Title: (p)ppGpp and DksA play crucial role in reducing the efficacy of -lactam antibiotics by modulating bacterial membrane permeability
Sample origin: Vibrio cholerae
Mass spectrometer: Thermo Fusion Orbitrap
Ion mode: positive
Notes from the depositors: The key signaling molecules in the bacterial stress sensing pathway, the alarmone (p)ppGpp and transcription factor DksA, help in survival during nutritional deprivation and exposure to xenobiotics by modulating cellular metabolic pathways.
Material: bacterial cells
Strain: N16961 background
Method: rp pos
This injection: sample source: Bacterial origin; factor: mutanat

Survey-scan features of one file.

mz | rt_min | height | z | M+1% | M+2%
563.555 | 5.53 | 3.8e3 | - | - | -
103.006 | 5.53 | 3.2e3 | - | - | -
162.991 | 5.56 | 3.4e4 | - | - | -
81.045 | 5.56 | 5.7e3 | - | - | -
250.201 | 5.56 | 4.7e3 | - | - | -
141.066 | 5.56 | 3.8e3 | - | - | -
293.288 | 5.56 | 3.7e3 | - | - | -
215.201 | 5.56 | 3.7e3 | - | - | -
255.196 | 5.59 | 5.6e3 | - | - | -
212.053 | 5.59 | 3.9e3 | - | - | -
207.211 | 5.59 | 3.9e3 | - | - | -
175.111 | 5.59 | 3.6e3 | - | - | -
223.206 | 5.62 | 1.5e4 | - | - | -
280.994 | 5.62 | 8.2e3 | - | - | -
222.149 | 5.62 | 7.0e3 | - | - | -
86.060 | 5.62 | 7.0e3 | - | - | -
217.159 | 5.62 | 3.8e3 | - | - | -
129.066 | 5.62 | 3.5e3 | - | - | -
231.043 | 5.65 | 3.1e4 | - | - | -
253.025 | 5.65 | 1.2e4 | - | - | -
278.183 | 5.65 | 4.5e3 | - | - | -
86.105 | 5.65 | 4.0e3 | - | - | -
174.022 | 5.68 | 2.9e4 | - | - | -
362.192 | 5.68 | 2.6e4 | - | - | -
198.985 | 5.68 | 2.3e4 | - | - | -
153.034 | 5.68 | 2.2e4 | - | - | -
196.004 | 5.68 | 1.5e4 | - | - | -
167.107 | 5.68 | 1.3e4 | - | - | -
203.107 | 5.68 | 5.6e3 | - | - | -
280.097 | 5.68 | 5.1e3 | - | - | -
159.969 | 5.68 | 4.8e3 | - | - | -
100.084 | 5.68 | 4.6e3 | - | - | -
134.038 | 5.68 | 4.2e3 | - | - | -
171.063 | 5.71 | 1.7e4 | - | - | -
195.123 | 5.71 | 6.2e3 | - | - | -
149.081 | 5.71 | 5.6e3 | - | - | -
203.128 | 5.71 | 4.8e3 | - | - | -
115.039 | 5.71 | 4.7e3 | - | - | -
520.140 | 5.71 | 4.6e3 | - | - | -
187.097 | 5.71 | 4.6e3 | - | - | -
95.061 | 5.71 | 4.4e3 | - | - | -
311.256 | 5.71 | 4.1e3 | - | - | -
227.938 | 5.71 | 3.8e3 | - | - | -
792.081 | 5.74 | 2.0e4 | - | - | -
397.046 | 5.74 | 1.5e4 | - | - | -
256.093 | 5.74 | 7.0e3 | - | - | -
341.266 | 5.74 | 5.7e3 | - | - | -
299.295 | 5.74 | 4.6e3 | - | - | -
175.112 | 5.74 | 4.3e3 | - | - | -
179.106 | 5.74 | 4.0e3 | - | - | -
181.086 | 5.74 | 4.0e3 | - | - | -
139.075 | 5.77 | 1.9e4 | - | - | -
175.133 | 5.77 | 6.9e3 | - | - | -
164.979 | 5.77 | 4.2e3 | - | - | -
277.922 | 5.77 | 4.2e3 | - | - | -
166.086 | 5.77 | 3.7e3 | - | - | -
83.049 | 5.77 | 2.8e3 | - | - | -
162.991 | 5.80 | 3.4e4 | - | - | -
308.161 | 5.80 | 1.9e4 | - | - | -
185.081 | 5.80 | 1.6e4 | - | - | -
181.029 | 5.80 | 1.5e4 | - | - | -
300.192 | 5.80 | 1.4e4 | - | - | -
181.987 | 5.80 | 1.4e4 | - | - | -
192.944 | 5.80 | 4.9e3 | - | - | -
225.147 | 5.80 | 4.6e3 | - | - | -
158.081 | 5.80 | 4.3e3 | - | - | -
272.230 | 5.80 | 4.3e3 | - | - | -
229.068 | 5.80 | 3.9e3 | - | - | -
418.051 | 5.80 | 3.8e3 | - | - | -
229.144 | 5.80 | 2.7e3 | - | - | -
252.637 | 5.83 | 3.3e4 | - | - | -
241.205 | 5.83 | 6.4e3 | - | - | -
430.088 | 5.83 | 5.1e3 | - | - | -
239.089 | 5.83 | 3.8e3 | - | - | -
136.000 | 5.83 | 3.4e3 | - | - | -
376.260 | 5.83 | 3.4e3 | - | - | -
102.091 | 5.86 | 2.9e4 | - | - | -
314.207 | 5.86 | 1.4e4 | - | - | -
455.407 | 5.86 | 8.8e3 | - | - | -
149.997 | 5.86 | 8.0e3 | - | - | -
242.220 | 5.86 | 5.0e3 | - | - | -
243.196 | 5.86 | 3.9e3 | - | - | -
135.023 | 5.89 | 7.8e3 | - | - | -
70.981 | 5.89 | 4.7e3 | - | - | -
158.963 | 5.89 | 4.0e3 | - | - | -
299.198 | 5.89 | 3.8e3 | - | - | -
229.216 | 5.89 | 3.5e3 | - | - | -
139.139 | 5.92 | 5.2e3 | - | - | -
390.111 | 5.92 | 4.8e3 | - | - | -
224.067 | 5.92 | 4.7e3 | - | - | -
178.036 | 5.92 | 4.0e3 | - | - | -
180.102 | 5.95 | 1.5e4 | - | - | -
130.159 | 5.95 | 1.2e4 | - | - | -
193.029 | 5.95 | 4.8e3 | - | - | -
251.201 | 5.95 | 3.9e3 | - | - | -
165.091 | 5.98 | 1.6e4 | - | - | -
478.146 | 5.98 | 1.2e4 | - | - | -
173.079 | 5.98 | 6.3e3 | - | - | -
137.059 | 5.98 | 4.6e3 | - | - | -
119.070 | 5.98 | 4.4e3 | - | - | -
191.179 | 5.98 | 3.5e3 | - | - | -
154.956 | 5.98 | 3.5e3 | - | - | -
185.006 | 5.98 | 3.2e3 | - | - | -
109.076 | 6.01 | 8.3e3 | - | - | -
255.268 | 6.01 | 4.4e3 | - | - | -
383.168 | 6.01 | 4.1e3 | - | - | -
152.017 | 6.01 | 3.4e3 | - | - | -
143.082 | 6.01 | 3.2e3 | - | - | -
217.107 | 6.04 | 7.2e3 | - | - | -
238.079 | 6.04 | 7.0e3 | - | - | -
236.209 | 6.04 | 4.1e3 | - | - | -
521.136 | 6.04 | 4.1e3 | - | - | -
115.038 | 6.04 | 4.0e3 | - | - | -
153.007 | 6.04 | 3.6e3 | - | - | -
243.134 | 6.07 | 1.4e4 | - | - | -
128.071 | 6.07 | 7.5e3 | - | - | -
250.201 | 6.07 | 5.8e3 | - | - | -
220.178 | 6.07 | 5.1e3 | - | - | -
203.143 | 6.07 | 3.9e3 | - | - | -
141.066 | 6.07 | 3.8e3 | - | - | -
345.195 | 6.07 | 3.5e3 | - | - | -
300.202 | 6.10 | 2.7e4 | - | - | -
261.145 | 6.10 | 2.3e4 | - | - | -
175.111 | 6.10 | 4.5e3 | - | - | -
234.946 | 6.10 | 3.6e3 | - | - | -
225.148 | 6.10 | 3.3e3 | - | - | -
241.180 | 6.13 | 5.4e3 | - | - | -
158.126 | 6.13 | 4.9e3 | - | - | -
181.002 | 6.16 | 5.6e3 | - | - | -
117.102 | 6.16 | 4.5e3 | - | - | -
167.068 | 6.16 | 4.2e3 | - | - | -
103.006 | 6.16 | 4.1e3 | - | - | -
115.087 | 6.16 | 3.8e3 | - | - | -
138.055 | 6.19 | 1.7e4 | - | - | -
183.099 | 6.19 | 1.0e4 | - | - | -
469.099 | 6.19 | 6.2e3 | - | - | -
173.029 | 6.19 | 5.7e3 | - | - | -
151.075 | 6.19 | 5.6e3 | - | - | -
255.196 | 6.19 | 4.8e3 | - | - | -
237.146 | 6.19 | 3.5e3 | - | - | -
129.066 | 6.19 | 3.0e3 | - | - | -
420.229 | 6.22 | 2.7e4 | 3 | 78 | -
241.205 | 6.22 | 7.1e3 | - | - | -
375.095 | 6.22 | 5.9e3 | - | - | -
129.055 | 6.22 | 5.1e3 | - | - | -
159.969 | 6.22 | 3.9e3 | - | - | -
404.127 | 6.25 | 1.1e4 | - | - | -
284.929 | 6.25 | 5.6e3 | - | - | -
252.189 | 6.25 | 4.3e3 | - | - | -
281.051 | 6.25 | 4.0e3 | - | - | -
373.038 | 6.28 | 1.7e4 | - | - | -
215.089 | 6.28 | 8.0e3 | - | - | -
189.016 | 6.28 | 7.2e3 | - | - | -
216.129 | 6.28 | 5.3e3 | - | - | -
122.089 | 6.28 | 4.3e3 | - | - | -
278.183 | 6.28 | 3.8e3 | - | - | -
153.007 | 6.28 | 3.4e3 | - | - | -
222.113 | 6.28 | 2.9e3 | - | - | -
185.154 | 6.31 | 2.1e4 | - | - | -
305.252 | 6.31 | 3.4e3 | - | - | -
223.095 | 6.34 | 4.6e3 | - | - | -
128.115 | 6.34 | 3.8e3 | - | - | -
237.079 | 6.37 | 3.3e4 | - | - | -
169.047 | 6.37 | 5.3e3 | - | - | -
82.945 | 6.37 | 4.8e3 | - | - | -
141.055 | 6.37 | 4.5e3 | - | - | -
164.979 | 6.37 | 3.8e3 | - | - | -
427.378 | 6.42 | 1.3e4 | - | - | -
428.540 | 6.42 | 1.2e4 | - | - | -
834.091 | 6.42 | 9.8e3 | - | - | -
151.075 | 6.42 | 7.5e3 | - | - | -
243.232 | 6.42 | 4.3e3 | - | - | -
181.050 | 6.42 | 4.0e3 | - | - | -
418.051 | 6.45 | 2.2e4 | - | - | -
195.088 | 6.45 | 1.8e4 | - | - | -
126.055 | 6.45 | 5.7e3 | - | - | -
181.084 | 6.45 | 5.4e3 | - | - | -
168.008 | 6.45 | 4.9e3 | - | - | -
187.071 | 6.45 | 4.6e3 | - | - | -
131.070 | 6.45 | 4.5e3 | - | - | -
74.068 | 6.45 | 3.9e3 | - | - | -
158.081 | 6.45 | 3.5e3 | - | - | -
236.209 | 6.45 | 3.5e3 | - | - | -
241.216 | 6.48 | 2.1e4 | - | - | -
206.067 | 6.48 | 6.0e3 | - | - | -
251.201 | 6.48 | 5.3e3 | - | - | -
392.288 | 6.48 | 4.9e3 | - | - | -
520.139 | 6.48 | 4.9e3 | - | - | -
391.109 | 6.48 | 3.4e3 | - | - | -
209.115 | 6.48 | 3.3e3 | - | - | -
273.094 | 6.51 | 1.1e4 | - | - | -
205.122 | 6.51 | 5.1e3 | - | - | -
81.053 | 6.51 | 4.7e3 | - | - | -
229.216 | 6.51 | 4.7e3 | - | - | -
387.096 | 6.51 | 3.9e3 | - | - | -
222.113 | 6.51 | 3.9e3 | - | - | -
185.006 | 6.51 | 3.6e3 | - | - | -
352.282 | 6.51 | 3.2e3 | - | - | -
162.991 | 6.54 | 3.6e4 | - | - | -
169.086 | 6.54 | 1.1e4 | - | - | -
225.182 | 6.54 | 1.1e4 | - | - | -
191.068 | 6.54 | 6.7e3 | - | - | -
139.050 | 6.54 | 5.0e3 | - | - | -
145.086 | 6.54 | 4.6e3 | - | - | -
225.110 | 6.54 | 3.8e3 | - | - | -
191.179 | 6.54 | 3.8e3 | - | - | -
207.136 | 6.54 | 3.7e3 | - | - | -
161.096 | 6.57 | 4.9e3 | - | - | -
196.003 | 6.57 | 4.8e3 | - | - | -
153.007 | 6.57 | 4.8e3 | - | - | -
141.091 | 6.60 | 1.5e4 | - | - | -
215.164 | 6.60 | 1.2e4 | - | - | -
81.017 | 6.60 | 5.0e3 | - | - | -
129.054 | 6.60 | 5.0e3 | - | - | -
665.351 | 6.60 | 3.9e3 | - | - | -
229.180 | 6.63 | 6.0e3 | - | - | -
165.139 | 6.63 | 5.7e3 | - | - | -
306.243 | 6.63 | 4.8e3 | - | - | -
280.097 | 6.63 | 4.8e3 | - | - | -
215.066 | 6.63 | 4.3e3 | - | - | -
265.216 | 6.63 | 3.9e3 | - | - | -
239.095 | 6.63 | 3.9e3 | - | - | -
303.202 | 6.63 | 3.7e3 | - | - | -
241.205 | 6.66 | 7.8e3 | - | - | -
116.107 | 6.66 | 7.2e3 | - | - | -
193.084 | 6.66 | 5.9e3 | - | - | -
137.060 | 6.66 | 4.7e3 | - | - | -
153.052 | 6.66 | 4.4e3 | - | - | -
112.084 | 6.66 | 4.3e3 | - | - | -
217.867 | 6.66 | 3.8e3 | - | - | -
120.981 | 6.69 | 1.4e4 | - | - | -
91.039 | 6.69 | 1.0e4 | - | - | -
253.216 | 6.69 | 9.2e3 | - | - | -
237.185 | 6.69 | 5.6e3 | - | - | -
227.164 | 6.69 | 5.0e3 | - | - | -
165.052 | 6.69 | 4.8e3 | - | - | -
593.158 | 6.72 | 9.1e3 | - | - | -
171.102 | 6.72 | 9.1e3 | - | - | -
217.107 | 6.72 | 9.0e3 | - | - | -
105.040 | 6.72 | 5.6e3 | - | - | -
112.076 | 6.72 | 5.1e3 | - | - | -
428.382 | 6.72 | 4.2e3 | - | - | -
186.157 | 6.72 | 4.0e3 | - | - | -
305.252 | 6.72 | 3.9e3 | - | - | -
621.842 | 6.75 | 3.5e4 | 2 | 58 | -
521.817 | 6.75 | 2.6e4 | 2 | 56 | -
165.091 | 6.75 | 1.7e4 | - | - | -
183.063 | 6.75 | 7.8e3 | - | - | -
181.071 | 6.75 | 7.3e3 | - | - | -
169.086 | 6.75 | 5.8e3 | - | - | -
239.149 | 6.75 | 4.3e3 | - | - | -
83.049 | 6.75 | 4.2e3 | - | - | -
393.298 | 6.75 | 4.0e3 | - | - | -
179.105 | 6.75 | 3.7e3 | - | - | -
143.070 | 6.78 | 1.4e4 | - | - | -
167.107 | 6.78 | 1.2e4 | - | - | -
155.070 | 6.78 | 5.5e3 | - | - | -
115.039 | 6.78 | 5.1e3 | - | - | -
392.218 | 6.81 | 2.0e4 | - | - | -
565.332 | 6.81 | 1.1e4 | - | - | -
255.172 | 6.81 | 9.5e3 | - | - | -
181.041 | 6.81 | 8.6e3 | - | - | -
191.143 | 6.81 | 4.1e3 | - | - | -
159.059 | 6.81 | 3.9e3 | - | - | -
171.099 | 6.84 | 2.2e4 | - | - | -
421.322 | 6.84 | 9.2e3 | - | - | -
195.122 | 6.84 | 6.1e3 | - | - | -
223.096 | 6.84 | 4.3e3 | - | - | -
242.220 | 6.84 | 4.2e3 | - | - | -
142.949 | 6.84 | 4.0e3 | - | - | -
102.009 | 6.84 | 3.7e3 | - | - | -
149.117 | 6.84 | 3.7e3 | - | - | -
217.180 | 6.90 | 2.2e4 | - | - | -
125.060 | 6.90 | 1.6e4 | - | - | -
346.197 | 6.90 | 9.7e3 | - | - | -
613.283 | 6.90 | 9.4e3 | - | - | -
253.253 | 6.90 | 5.1e3 | - | - | -
248.967 | 6.90 | 4.5e3 | - | - | -
160.097 | 6.90 | 4.0e3 | - | - | -
207.211 | 6.90 | 4.0e3 | - | - | -
328.223 | 6.93 | 1.3e4 | - | - | -
277.265 | 6.93 | 9.9e3 | - | - | -
161.981 | 6.93 | 7.7e3 | - | - | -
173.081 | 6.93 | 6.9e3 | - | - | -
167.068 | 6.93 | 6.7e3 | - | - | -
205.122 | 6.93 | 6.0e3 | - | - | -
255.196 | 6.93 | 5.8e3 | - | - | -
313.199 | 6.93 | 5.0e3 | - | - | -
305.252 | 6.93 | 4.3e3 | - | - | -
256.079 | 6.93 | 4.0e3 | - | - | -
142.086 | 6.93 | 3.9e3 | - | - | -
148.976 | 6.96 | 2.0e4 | - | - | -
273.242 | 6.96 | 1.2e4 | - | - | -
302.144 | 6.96 | 5.8e3 | - | - | -
157.026 | 6.96 | 4.8e3 | - | - | -
118.094 | 6.96 | 4.1e3 | - | - | -
521.136 | 6.96 | 4.0e3 | - | - | -
209.078 | 6.96 | 3.6e3 | - | - | -
477.146 | 6.99 | 3.1e4 | - | - | -
518.282 | 6.99 | 1.4e4 | - | - | -
135.044 | 6.99 | 1.1e4 | - | - | -
169.086 | 6.99 | 7.2e3 | - | - | -
195.063 | 6.99 | 6.0e3 | - | - | -
281.248 | 6.99 | 4.6e3 | - | - | -
123.092 | 6.99 | 3.8e3 | - | - | -
151.075 | 7.02 | 5.7e3 | - | - | -
175.111 | 7.02 | 4.8e3 | - | - | -
158.963 | 7.02 | 4.7e3 | - | - | -
263.249 | 7.02 | 3.9e3 | - | - | -
218.183 | 7.02 | 3.8e3 | - | - | -
227.237 | 7.02 | 3.6e3 | - | - | -
595.155 | 7.02 | 3.0e3 | - | - | -
148.976 | 7.04 | 2.1e4 | - | - | -
245.186 | 7.04 | 1.7e4 | - | - | -
207.099 | 7.04 | 6.1e3 | - | - | -
279.272 | 7.04 | 4.8e3 | - | - | -
430.089 | 7.04 | 4.6e3 | - | - | -
152.969 | 7.04 | 4.6e3 | - | - | -
153.007 | 7.04 | 4.1e3 | - | - | -
153.054 | 7.04 | 3.7e3 | - | - | -
163.075 | 7.04 | 3.0e3 | - | - | -
203.128 | 7.07 | 5.6e3 | - | - | -
146.081 | 7.07 | 5.0e3 | - | - | -
82.945 | 7.07 | 4.4e3 | - | - | -
299.247 | 7.07 | 4.3e3 | - | - | -
217.159 | 7.07 | 3.7e3 | - | - | -
209.115 | 7.10 | 2.3e4 | - | - | -
169.122 | 7.10 | 1.7e4 | - | - | -
289.162 | 7.10 | 1.5e4 | - | - | -
284.929 | 7.10 | 5.0e3 | - | - | -
164.136 | 7.10 | 4.4e3 | - | - | -
142.035 | 7.10 | 3.6e3 | - | - | -
477.231 | 7.13 | 2.2e4 | - | - | -
332.218 | 7.13 | 9.2e3 | - | - | -
256.235 | 7.13 | 9.1e3 | - | - | -
253.216 | 7.13 | 6.0e3 | - | - | -
217.867 | 7.13 | 5.4e3 | - | - | -
153.007 | 7.13 | 4.8e3 | - | - | -
206.067 | 7.13 | 4.6e3 | - | - | -
172.141 | 7.13 | 4.1e3 | - | - | -
136.000 | 7.13 | 2.9e3 | - | - | -
479.143 | 7.16 | 7.5e3 | - | - | -
271.115 | 7.16 | 6.6e3 | - | - | -
165.164 | 7.16 | 4.7e3 | - | - | -
169.047 | 7.16 | 4.2e3 | - | - | -
145.086 | 7.19 | 5.3e3 | - | - | -
251.201 | 7.19 | 3.2e3 | - | - | -
238.079 | 7.22 | 5.2e3 | - | - | -
215.066 | 7.22 | 5.0e3 | - | - | -
165.139 | 7.22 | 4.8e3 | - | - | -
126.055 | 7.22 | 4.6e3 | - | - | -
144.102 | 7.22 | 3.9e3 | - | - | -
270.251 | 7.22 | 3.8e3 | - | - | -
347.124 | 7.25 | 1.0e4 | - | - | -
235.094 | 7.25 | 8.8e3 | - | - | -
236.678 | 7.25 | 7.4e3 | - | - | -
113.019 | 7.25 | 6.8e3 | - | - | -
469.099 | 7.25 | 6.8e3 | - | - | -
280.097 | 7.25 | 4.5e3 | - | - | -
220.178 | 7.25 | 4.3e3 | - | - | -
131.070 | 7.25 | 4.3e3 | - | - | -
376.260 | 7.25 | 4.1e3 | - | - | -
267.196 | 7.25 | 3.9e3 | - | - | -
313.199 | 7.25 | 3.5e3 | - | - | -
127.075 | 7.28 | 2.4e4 | - | - | -
279.170 | 7.28 | 2.2e4 | - | - | -
213.112 | 7.28 | 6.0e3 | - | - | -
179.105 | 7.28 | 5.5e3 | - | - | -
356.069 | 7.28 | 4.5e3 | - | - | -
277.096 | 7.28 | 4.2e3 | - | - | -
158.081 | 7.28 | 3.3e3 | - | - | -
528.303 | 7.31 | 1.5e4 | - | - | -
380.182 | 7.31 | 6.8e3 | - | - | -
153.053 | 7.31 | 5.2e3 | - | - | -
151.075 | 7.31 | 5.1e3 | - | - | -
299.079 | 7.31 | 5.0e3 | - | - | -
396.231 | 7.34 | 1.3e4 | - | - | -
593.843 | 7.34 | 9.0e3 | - | - | -
629.648 | 7.34 | 8.8e3 | - | - | -
225.060 | 7.34 | 5.3e3 | - | - | -
115.038 | 7.34 | 3.5e3 | - | - | -
101.003 | 7.37 | 2.5e4 | - | - | -
129.091 | 7.37 | 1.7e4 | - | - | -
141.014 | 7.37 | 1.6e4 | - | - | -
242.220 | 7.37 | 4.0e3 | - | - | -
247.094 | 7.37 | 3.9e3 | - | - | -
148.976 | 7.40 | 2.1e4 | - | - | -
516.302 | 7.40 | 1.7e4 | - | - | -
213.073 | 7.40 | 1.1e4 | - | - | -
215.143 | 7.40 | 9.0e3 | - | - | -
195.122 | 7.40 | 4.2e3 | - | - | -
203.107 | 7.40 | 4.1e3 | - | - | -
225.111 | 7.40 | 4.1e3 | - | - | -
76.039 | 7.40 | 3.9e3 | - | - | -
187.071 | 7.40 | 3.9e3 | - | - | -
160.097 | 7.40 | 3.7e3 | - | - | -
330.239 | 7.43 | 2.1e4 | - | - | -
241.205 | 7.43 | 8.4e3 | - | - | -
192.944 | 7.43 | 7.2e3 | - | - | -
116.017 | 7.43 | 6.2e3 | - | - | -
